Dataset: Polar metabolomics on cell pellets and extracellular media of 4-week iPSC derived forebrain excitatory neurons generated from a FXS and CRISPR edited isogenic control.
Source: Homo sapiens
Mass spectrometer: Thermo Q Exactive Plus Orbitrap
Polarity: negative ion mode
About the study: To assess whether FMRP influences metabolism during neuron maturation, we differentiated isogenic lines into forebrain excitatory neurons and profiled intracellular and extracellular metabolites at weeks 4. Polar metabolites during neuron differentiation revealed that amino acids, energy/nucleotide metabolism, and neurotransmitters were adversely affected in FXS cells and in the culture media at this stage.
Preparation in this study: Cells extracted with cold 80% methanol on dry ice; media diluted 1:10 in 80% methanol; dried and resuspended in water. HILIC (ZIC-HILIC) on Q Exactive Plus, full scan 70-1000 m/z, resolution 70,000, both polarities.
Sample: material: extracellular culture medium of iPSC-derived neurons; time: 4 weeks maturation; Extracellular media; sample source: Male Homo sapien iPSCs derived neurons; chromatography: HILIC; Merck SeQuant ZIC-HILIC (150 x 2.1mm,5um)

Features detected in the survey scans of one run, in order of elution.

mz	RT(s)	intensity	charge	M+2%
106.036	12	2.0e5	-	-
116.071	14	7.9e5	-	-
226.084	15	2.5e5	-	-
294.111	15	1.9e5	-	-
235.074	15	1.9e5	-	-
133.015	15	1.7e5	-	-
224.058	15	1.3e5	-	-
233.104	15	1.1e5	-	-
228.100	15	1.1e5	-	-
147.055	17	3.9e5	-	-
231.089	17	2.2e5	-	-
175.098	17	2.2e5	-	-
96.019	17	1.7e5	-	-
192.052	17	1.5e5	-	-
279.100	17	1.4e5	1	-
247.095	17	1.3e5	-	-
248.115	17	1.3e5	-	-
183.067	21	1.1e6	-	-
201.078	21	9.7e5	-	-
212.094	21	9.1e5	-	-
204.089	21	7.6e5	-	-
191.093	21	6.9e5	-	-
243.100	21	6.7e5	-	-
179.057	21	6.5e5	-	-
193.072	21	5.7e5	-	-
241.084	21	5.6e5	-	-
203.057	21	5.3e5	-	-
255.100	21	5.0e5	-	-
148.062	21	4.8e5	-	-
170.046	21	4.6e5	-	-
224.094	21	4.4e5	-	-
187.073	21	4.2e5	-	-
124.014	21	3.7e5	-	-
213.078	21	3.7e5	-	-
212.057	21	3.7e5	-	-
219.088	21	3.5e5	-	-
178.073	21	3.4e5	-	-
269.116	21	3.0e5	1	-
226.110	21	2.7e5	-	-
139.061	21	2.7e5	-	-
